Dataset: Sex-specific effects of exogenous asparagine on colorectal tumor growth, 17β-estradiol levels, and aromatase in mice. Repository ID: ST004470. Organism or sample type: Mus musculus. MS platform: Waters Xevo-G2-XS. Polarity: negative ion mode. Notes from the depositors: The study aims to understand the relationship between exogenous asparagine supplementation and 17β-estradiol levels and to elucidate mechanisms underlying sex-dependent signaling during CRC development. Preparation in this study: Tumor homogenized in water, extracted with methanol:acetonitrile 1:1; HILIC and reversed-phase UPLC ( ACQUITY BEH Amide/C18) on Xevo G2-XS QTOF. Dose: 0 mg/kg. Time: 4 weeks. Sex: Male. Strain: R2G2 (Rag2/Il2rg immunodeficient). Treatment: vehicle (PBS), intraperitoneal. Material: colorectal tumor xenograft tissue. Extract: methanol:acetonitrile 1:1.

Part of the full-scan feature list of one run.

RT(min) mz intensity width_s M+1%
0.77 447.131 5.2e4 1 -
0.77 311.221 4.1e4 2 18
0.77 187.131 3.2e4 1 -
0.77 357.154 2.6e4 1 19
0.77 129.053 2.2e4 2 -
0.77 513.272 1.3e4 1 -
0.77 143.105 1.1e4 2 -
0.77 475.293 8.8e3 1 -
0.77 285.096 2.4e4 2 -
0.77 854.669 1.8e4 2 53
0.77 313.236 1.7e4 3 21
0.77 808.660 1.2e4 2 -
0.77 856.682 9.5e3 2 43
0.77 868.684 8.1e3 1 -
0.78 744.557 9.2e4 1 -
0.78 213.147 6.2e4 2 -
0.78 698.552 4.1e4 1 -
0.78 758.577 2.2e4 1 44
0.78 725.488 2.2e4 3 76
0.78 724.484 1.4e4 3 82
0.78 712.482 1.2e4 3 69
0.78 711.474 8.7e3 4 76
0.78 696.541 8.6e3 1 -
0.78 742.537 3.6e4 3 -
0.78 215.163 2.9e4 3 11
0.78 716.520 1.3e4 5 40
0.78 284.267 1.0e4 2 -
0.79 700.524 2.1e4 4 44
0.79 728.554 1.1e4 4 45
0.79 190.085 9.8e3 3 13
0.81 804.572 1.9e4 5 41
0.81 778.557 1.3e4 6 43
0.82 201.111 1.5e4 19 -
0.83 241.027 2.1e4 2 -
0.84 119.975 2.1e4 45 -
0.86 213.075 1.7e4 15 -
1.03 283.260 1.3e4 2 -
1.08 194.011 2.0e6 19 5
1.08 194.262 4.6e4 15 -
1.09 124.005 1.9e4 31 -
1.11 411.013 1.9e4 14 -
1.12 214.054 2.8e4 8 17
1.13 213.051 4.0e5 8 -
1.13 170.044 6.7e4 9 -
1.23 125.034 1.3e4 14 -
1.24 289.166 2.7e5 6 -
1.30 176.011 9.6e3 13 7
1.34 191.011 1.8e4 12 -
1.36 111.019 7.3e4 9 4
1.37 171.100 1.1e4 18 12
1.37 175.070 8.0e3 8 -
1.38 248.971 9.6e3 117 -
1.40 775.548 4.4e4 11 -
1.40 745.499 1.4e4 13 -
1.40 747.517 1.3e5 13 -
1.40 172.990 1.1e4 20 -
1.47 911.541 1.4e4 10 48
1.48 136.006 9.0e5 15 -
1.48 163.018 5.7e5 14 4
1.48 138.003 2.6e4 15 -
1.48 819.117 9.5e3 7 30
1.48 656.096 8.3e3 7 -
1.49 327.043 4.1e4 8 -
1.49 491.067 2.3e4 7 15
1.50 655.095 4.3e4 7 -
1.51 80.965 1.8e4 14 -
1.53 349.025 5.2e4 10 10
1.60 137.009 2.3e4 15 -
1.64 245.100 1.7e4 5 13
1.64 342.086 2.5e4 11 -
1.64 245.103 1.6e4 8 14
1.65 122.974 2.9e4 55 -
1.65 296.081 2.8e4 10 13
1.65 255.232 1.5e4 26 -
1.66 241.081 2.1e4 10 -
1.66 283.263 9.3e3 32 19
1.66 202.017 2.1e4 14 -
1.67 281.247 1.4e4 43 -
1.67 187.132 1.2e4 14 -
1.67 134.046 3.6e4 10 -
1.67 135.043 3.3e4 10 -
1.67 329.231 1.8e4 13 -
1.67 156.102 8.6e3 16 -
1.68 112.039 1.1e4 14 -
1.71 211.095 8.8e3 11 -
1.86 242.175 2.6e4 11 15
1.87 851.562 1.2e4 13 -
1.87 878.588 1.1e4 21 -
1.89 868.602 1.5e4 16 -
1.89 866.587 1.0e4 15 -
1.89 864.574 9.2e3 14 55
1.91 854.591 4.5e4 14 44
1.91 852.574 2.9e4 14 42
1.91 850.560 2.5e4 12 -
1.91 788.524 1.1e4 9 52
1.91 810.562 1.0e4 21 -
1.92 145.086 8.5e3 21 -
1.92 173.117 1.4e4 9 10
1.93 790.537 2.1e4 11 -
1.96 725.520 1.3e4 7 -
1.97 762.507 1.0e4 12 47
2.00 212.075 1.9e5 109 10
2.00 964.626 1.5e4 8 -
2.00 962.612 1.1e4 8 54
2.04 255.229 8.6e3 2 -
2.04 179.034 7.1e4 11 15
2.04 788.575 9.7e3 4 -
2.05 938.611 2.5e4 10 45
2.06 936.596 2.1e4 10 53
2.06 872.599 1.0e4 15 51
2.06 157.050 2.4e4 12 -
2.06 802.718 1.2e4 8 -
2.06 464.277 9.1e3 11 -
2.07 870.590 8.8e3 12 55
2.07 868.594 8.4e3 2 -
2.09 821.570 1.2e4 17 44
2.10 788.538 1.1e4 2 -
2.11 820.581 2.1e4 7 -
2.11 847.592 1.3e4 19 -
2.11 131.069 9.5e3 15 -
2.12 804.727 1.2e4 15 -
2.12 725.497 1.2e4 3 -
2.16 820.575 2.0e4 6 -
2.16 788.545 1.1e4 3 -
2.19 762.517 1.0e4 5 -
2.26 772.529 9.1e4 5 43
2.27 774.540 1.1e5 6 37
2.27 836.579 9.7e3 6 49
2.27 834.569 8.4e3 3 52
2.27 838.593 1.3e4 5 44
2.28 824.576 8.6e3 6 53
2.28 748.526 2.8e5 6 34
2.28 810.563 2.1e4 4 44
2.29 746.513 3.4e5 5 41
2.29 878.590 1.7e4 4 46
2.29 876.577 8.7e3 5 46
2.29 750.543 3.1e5 6 33
2.29 128.016 9.5e3 5 9
2.29 880.603 9.2e3 6 46
2.30 854.591 8.0e4 4 41
2.30 852.577 4.0e4 4 44
2.30 866.591 1.2e4 6 48
2.30 722.513 4.6e5 5 38
2.30 868.604 2.6e4 5 42
2.30 864.575 1.1e4 6 55
2.31 850.561 3.4e4 4 46
2.31 794.566 2.3e4 22 42
2.31 812.579 1.3e4 6 45
2.31 856.605 2.8e4 7 39
2.31 789.528 1.0e4 6 -
2.32 753.559 1.6e4 8 -
2.32 724.525 1.3e5 6 27
2.32 840.577 5.1e4 4 42
2.32 791.556 3.3e4 18 -
2.32 754.572 1.9e4 8 37
2.32 870.620 1.4e4 2 -
2.33 766.540 2.1e5 5 37
2.33 826.561 1.4e5 4 38
2.33 858.619 1.7e4 5 44
2.33 786.561 1.0e4 5 51
2.33 726.543 1.2e5 6 32
2.33 764.528 5.5e4 6 41
2.34 828.576 2.3e5 4 35
2.34 762.510 2.2e4 6 53
2.34 830.592 4.1e5 4 36
2.34 768.551 6.7e4 6 32
2.35 842.591 7.4e4 5 37
2.35 770.569 5.7e4 6 38
2.36 698.514 1.4e5 5 36
2.36 844.607 1.3e5 4 38
2.36 728.556 3.8e4 14 34
2.36 738.506 3.2e4 8 43
2.37 816.575 2.6e5 4 40
2.37 700.529 2.2e5 9 31
2.37 819.594 1.2e5 5 28
2.37 814.561 1.1e4 3 49
2.37 800.545 2.5e4 6 41
2.37 804.866 1.9e4 3 -
2.38 804.576 1.0e6 6 30
2.38 802.561 6.7e5 5 41
2.38 802.846 1.4e4 3 -
2.38 818.590 3.5e5 5 -
2.39 740.525 2.5e5 6 37
2.39 672.496 5.5e4 7 35
2.39 788.550 1.4e4 4 -
2.40 776.546 3.6e5 5 36
2.40 762.557 1.1e4 6 45
2.40 742.539 6.8e5 8 37
2.40 744.554 2.6e5 9 29
2.40 790.560 1.5e5 6 37
2.40 742.814 1.3e4 5 -
2.41 792.572 9.8e4 7 -
2.41 712.487 2.1e4 8 43
2.42 778.561 2.9e5 6 31
2.42 714.509 2.6e5 6 33
2.42 674.509 1.2e4 9 -
2.42 748.517 2.2e4 5 -
2.43 793.573 3.5e4 7 -
2.43 716.524 3.1e5 7 32
2.43 764.547 6.2e4 5 35
